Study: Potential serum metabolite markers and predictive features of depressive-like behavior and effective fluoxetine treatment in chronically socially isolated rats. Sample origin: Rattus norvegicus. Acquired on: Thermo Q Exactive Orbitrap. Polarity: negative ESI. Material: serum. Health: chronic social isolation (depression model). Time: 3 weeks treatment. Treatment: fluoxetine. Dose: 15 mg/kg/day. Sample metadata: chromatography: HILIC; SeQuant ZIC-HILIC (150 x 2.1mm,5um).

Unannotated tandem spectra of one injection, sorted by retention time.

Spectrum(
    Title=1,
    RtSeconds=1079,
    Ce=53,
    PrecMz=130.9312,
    peaks={56.458: 49, 63.619: 53, 85.066: 100, 85.692: 54, 126.543: 58}
)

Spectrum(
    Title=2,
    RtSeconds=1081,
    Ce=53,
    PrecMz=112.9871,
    peaks={68.996: 100, 73.101: 4, 112.986: 5}
)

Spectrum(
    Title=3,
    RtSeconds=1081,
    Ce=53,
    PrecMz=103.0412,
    peaks={57.034: 52, 59.014: 80, 64.005: 23, 73.030: 50, 94.906: 24, 103.041: 100}
)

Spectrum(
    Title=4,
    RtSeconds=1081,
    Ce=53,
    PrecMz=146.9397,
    peaks={52.995: 4, 53.040: 3, 61.988: 100, 87.926: 5, 89.025: 8, 102.950: 6}
)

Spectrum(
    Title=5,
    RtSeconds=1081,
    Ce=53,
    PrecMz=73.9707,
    peaks={50.866: 83, 52.858: 100, 54.571: 100, 68.449: 83}
)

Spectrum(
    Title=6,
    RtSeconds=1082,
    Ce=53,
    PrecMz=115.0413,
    peaks={50.090: 89, 55.688: 99, 62.782: 87, 64.596: 84, 76.812: 100, 100.539: 99}
)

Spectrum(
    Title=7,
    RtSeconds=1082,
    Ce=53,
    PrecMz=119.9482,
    peaks={54.246: 18, 61.988: 100, 63.290: 21, 97.349: 21, 101.457: 22}
)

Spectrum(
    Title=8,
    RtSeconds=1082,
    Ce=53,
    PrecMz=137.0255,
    peaks={53.617: 13, 55.722: 15, 85.445: 14, 93.035: 100, 98.612: 18}
)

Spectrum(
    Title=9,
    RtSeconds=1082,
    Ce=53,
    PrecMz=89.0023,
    peaks={71.014: 100, 87.009: 66}
)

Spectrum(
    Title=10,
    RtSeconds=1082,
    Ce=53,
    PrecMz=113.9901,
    peaks={58.875: 93, 61.547: 87, 64.819: 97, 75.689: 86, 80.146: 88, 86.847: 99, 90.999: 100, 96.418: 100}
)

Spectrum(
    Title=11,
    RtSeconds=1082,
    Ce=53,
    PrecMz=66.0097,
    peaks={50.832: 8, 62.855: 7, 66.010: 100}
)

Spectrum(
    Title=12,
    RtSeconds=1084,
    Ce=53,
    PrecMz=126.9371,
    peaks={50.470: 19, 58.807: 18, 67.485: 21, 82.947: 100, 95.525: 21}
)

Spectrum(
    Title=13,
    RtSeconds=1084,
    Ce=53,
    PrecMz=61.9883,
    peaks={61.988: 100}
)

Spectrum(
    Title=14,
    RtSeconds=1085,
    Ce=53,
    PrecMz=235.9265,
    peaks={86.986: 77, 132.063: 94, 135.171: 86, 172.886: 96, 172.908: 91, 218.066: 100}
)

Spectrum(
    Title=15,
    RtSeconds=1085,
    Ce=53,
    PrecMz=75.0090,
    peaks={60.098: 7, 60.923: 7, 62.442: 8, 67.666: 8, 75.009: 100}
)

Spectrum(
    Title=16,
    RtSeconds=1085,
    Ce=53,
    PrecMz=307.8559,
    peaks={71.358: 36, 78.070: 39, 80.675: 36, 124.302: 40, 138.539: 50, 187.110: 100, 188.195: 41, 247.626: 43}
)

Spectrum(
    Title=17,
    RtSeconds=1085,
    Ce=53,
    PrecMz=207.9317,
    peaks={79.835: 89, 91.975: 98, 130.160: 95, 140.604: 96, 150.754: 89, 171.594: 98, 188.433: 100}
)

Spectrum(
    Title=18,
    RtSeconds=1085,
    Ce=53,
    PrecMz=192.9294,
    peaks={57.822: 64, 73.267: 67, 91.973: 100, 104.093: 73, 117.224: 74}
)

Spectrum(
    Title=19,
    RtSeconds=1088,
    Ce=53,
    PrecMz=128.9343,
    peaks={59.941: 34, 63.198: 37, 84.944: 100, 114.368: 47}
)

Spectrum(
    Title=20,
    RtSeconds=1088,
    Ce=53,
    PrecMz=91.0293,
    peaks={51.827: 25, 56.101: 29, 64.801: 32, 91.030: 100}
)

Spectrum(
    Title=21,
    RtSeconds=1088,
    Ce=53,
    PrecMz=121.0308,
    peaks={55.581: 12, 86.650: 14, 91.975: 27, 99.170: 14, 121.031: 100}
)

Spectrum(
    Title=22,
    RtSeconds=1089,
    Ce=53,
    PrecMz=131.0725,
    peaks={84.108: 62, 85.067: 96, 91.973: 100, 131.073: 92}
)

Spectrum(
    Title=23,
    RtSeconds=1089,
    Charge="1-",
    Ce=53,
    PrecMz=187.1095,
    peaks={115.022: 93, 135.954: 66, 187.110: 100}
)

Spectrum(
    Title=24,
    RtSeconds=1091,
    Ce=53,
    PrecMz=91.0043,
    peaks={57.253: 87, 74.958: 100, 79.559: 98}
)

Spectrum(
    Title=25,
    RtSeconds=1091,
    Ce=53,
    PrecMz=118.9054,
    peaks={53.182: 73, 64.169: 80, 74.337: 96, 102.238: 100}
)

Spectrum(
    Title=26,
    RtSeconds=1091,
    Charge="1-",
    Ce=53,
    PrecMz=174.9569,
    peaks={89.945: 22, 90.972: 53, 98.865: 25, 103.952: 26, 118.968: 84, 124.010: 23, 146.963: 100, 157.887: 26}
)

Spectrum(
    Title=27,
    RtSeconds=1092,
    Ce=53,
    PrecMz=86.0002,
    peaks={56.008: 36, 73.467: 36, 86.000: 100}
)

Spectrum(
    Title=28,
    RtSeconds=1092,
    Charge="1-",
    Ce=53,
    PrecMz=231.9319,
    peaks={61.998: 87, 65.990: 78, 104.896: 100, 108.027: 98, 132.907: 94, 154.017: 81}
)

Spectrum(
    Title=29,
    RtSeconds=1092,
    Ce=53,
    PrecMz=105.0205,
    peaks={51.054: 70, 59.014: 100, 71.875: 77, 76.770: 78, 86.403: 85}
)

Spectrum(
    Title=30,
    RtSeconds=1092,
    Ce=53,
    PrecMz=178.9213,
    peaks={56.162: 85, 63.704: 86, 70.132: 100, 74.021: 86, 161.791: 93}
)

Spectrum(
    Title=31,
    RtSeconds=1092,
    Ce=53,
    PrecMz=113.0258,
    peaks={52.932: 3, 60.615: 4, 68.996: 100, 85.030: 7, 86.676: 4, 88.204: 4}
)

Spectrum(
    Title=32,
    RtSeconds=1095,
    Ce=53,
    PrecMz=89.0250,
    peaks={71.014: 3, 87.010: 2, 89.025: 100}
)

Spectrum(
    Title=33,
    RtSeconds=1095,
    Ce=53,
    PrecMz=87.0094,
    peaks={50.111: 17, 53.827: 17, 57.334: 18, 61.255: 18, 67.963: 22, 81.102: 19, 85.326: 20, 87.009: 100}
)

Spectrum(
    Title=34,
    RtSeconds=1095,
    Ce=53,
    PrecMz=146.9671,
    peaks={61.079: 3, 61.988: 100, 87.926: 4, 89.025: 5, 102.950: 4, 114.848: 4}
)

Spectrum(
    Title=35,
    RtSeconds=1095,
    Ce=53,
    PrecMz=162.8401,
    peaks={51.471: 17, 75.293: 19, 75.597: 18, 85.539: 21, 92.087: 21, 93.071: 20, 93.584: 18, 135.526: 20, 162.841: 100}
)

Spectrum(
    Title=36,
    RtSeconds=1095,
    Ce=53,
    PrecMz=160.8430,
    peaks={51.684: 16, 57.236: 16, 73.030: 28, 89.276: 20, 111.241: 19, 160.843: 100}
)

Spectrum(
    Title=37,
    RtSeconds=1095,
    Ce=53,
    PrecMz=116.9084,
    peaks={71.050: 25, 73.030: 43, 96.968: 27, 99.927: 100}
)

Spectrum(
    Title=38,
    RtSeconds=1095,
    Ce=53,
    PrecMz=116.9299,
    peaks={71.050: 26, 73.030: 33, 99.927: 100, 113.859: 21, 116.930: 66}
)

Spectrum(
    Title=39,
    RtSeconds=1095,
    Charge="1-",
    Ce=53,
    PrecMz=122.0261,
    peaks={61.988: 87, 66.035: 33, 94.031: 65, 122.026: 100}
)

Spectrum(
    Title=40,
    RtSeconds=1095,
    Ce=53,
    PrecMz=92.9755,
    peaks={53.458: 67, 53.653: 76, 55.860: 70, 65.015: 100, 70.894: 67}
)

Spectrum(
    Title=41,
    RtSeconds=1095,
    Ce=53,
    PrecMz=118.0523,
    peaks={50.150: 77, 65.878: 79, 68.571: 87, 85.607: 100, 107.461: 86}
)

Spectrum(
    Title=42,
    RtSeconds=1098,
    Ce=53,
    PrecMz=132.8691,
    peaks={54.001: 7, 82.569: 10, 113.126: 8, 132.869: 100}
)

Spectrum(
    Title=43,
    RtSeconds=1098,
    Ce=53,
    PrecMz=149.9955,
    peaks={51.875: 96, 54.429: 82, 83.502: 97, 95.519: 100}
)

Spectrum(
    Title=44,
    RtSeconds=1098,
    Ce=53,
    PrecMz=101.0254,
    peaks={57.034: 83, 68.277: 91, 101.026: 100}
)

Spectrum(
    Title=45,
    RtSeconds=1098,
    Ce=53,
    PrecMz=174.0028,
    peaks={51.664: 5, 61.988: 100, 64.252: 6, 67.141: 6, 75.513: 6, 78.576: 6, 89.647: 7, 91.557: 7, 91.978: 7, 94.369: 7}
)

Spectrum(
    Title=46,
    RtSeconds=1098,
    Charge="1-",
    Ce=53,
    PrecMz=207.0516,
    peaks={57.913: 89, 81.962: 100, 154.174: 88, 157.155: 95}
)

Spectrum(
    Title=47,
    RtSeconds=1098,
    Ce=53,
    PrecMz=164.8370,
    peaks={50.526: 66, 54.737: 60, 61.583: 78, 71.153: 71, 75.649: 81, 93.101: 73, 98.178: 66, 103.307: 72, 126.810: 71, 151.133: 71, 164.837: 100}
)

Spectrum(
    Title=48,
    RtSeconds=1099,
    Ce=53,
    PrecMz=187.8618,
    peaks={61.988: 100, 65.150: 67, 76.413: 68, 119.518: 73, 152.142: 78}
)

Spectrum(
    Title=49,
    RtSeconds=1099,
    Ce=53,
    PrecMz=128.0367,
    peaks={88.970: 31, 99.048: 51, 101.783: 34, 117.384: 36, 128.037: 100}
)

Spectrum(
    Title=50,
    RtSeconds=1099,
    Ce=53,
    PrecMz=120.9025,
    peaks={57.497: 60, 58.395: 60, 59.585: 59, 91.973: 100}
)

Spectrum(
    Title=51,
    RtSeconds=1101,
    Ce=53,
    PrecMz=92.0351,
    peaks={56.046: 3, 74.030: 4, 92.035: 100}
)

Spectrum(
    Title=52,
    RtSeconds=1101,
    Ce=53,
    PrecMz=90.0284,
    peaks={74.160: 4, 90.028: 100}
)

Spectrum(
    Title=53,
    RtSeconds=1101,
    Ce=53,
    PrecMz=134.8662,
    peaks={77.952: 6, 83.470: 6, 89.025: 7, 101.166: 8, 123.293: 7, 134.867: 100}
)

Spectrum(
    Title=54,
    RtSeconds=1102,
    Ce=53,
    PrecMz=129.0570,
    peaks={50.929: 25, 84.944: 100, 87.896: 29, 90.103: 29}
)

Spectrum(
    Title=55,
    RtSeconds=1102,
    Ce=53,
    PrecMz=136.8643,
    peaks={91.084: 19, 91.972: 18, 93.036: 100, 100.010: 19, 136.864: 95}
)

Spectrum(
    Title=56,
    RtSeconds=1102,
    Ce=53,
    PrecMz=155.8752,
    peaks={57.975: 100, 75.070: 8, 128.972: 10, 155.875: 35}
)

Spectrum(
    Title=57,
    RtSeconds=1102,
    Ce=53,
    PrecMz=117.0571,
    peaks={71.050: 61, 83.107: 52, 99.927: 100, 117.057: 82}
)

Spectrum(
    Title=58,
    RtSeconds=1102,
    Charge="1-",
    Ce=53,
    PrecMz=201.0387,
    peaks={52.303: 17, 55.218: 16, 67.779: 19, 69.414: 18, 72.401: 19, 75.539: 23, 89.025: 100}
)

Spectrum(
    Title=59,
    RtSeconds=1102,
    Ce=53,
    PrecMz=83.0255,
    peaks={57.063: 25, 63.727: 26, 76.757: 26, 83.026: 100}
)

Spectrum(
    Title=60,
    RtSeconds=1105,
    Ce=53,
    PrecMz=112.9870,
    peaks={50.667: 3, 51.823: 3, 56.148: 4, 56.221: 3, 57.236: 3, 63.636: 4, 67.523: 3, 68.996: 100, 71.843: 3, 72.738: 4, 89.261: 4, 103.416: 5}
)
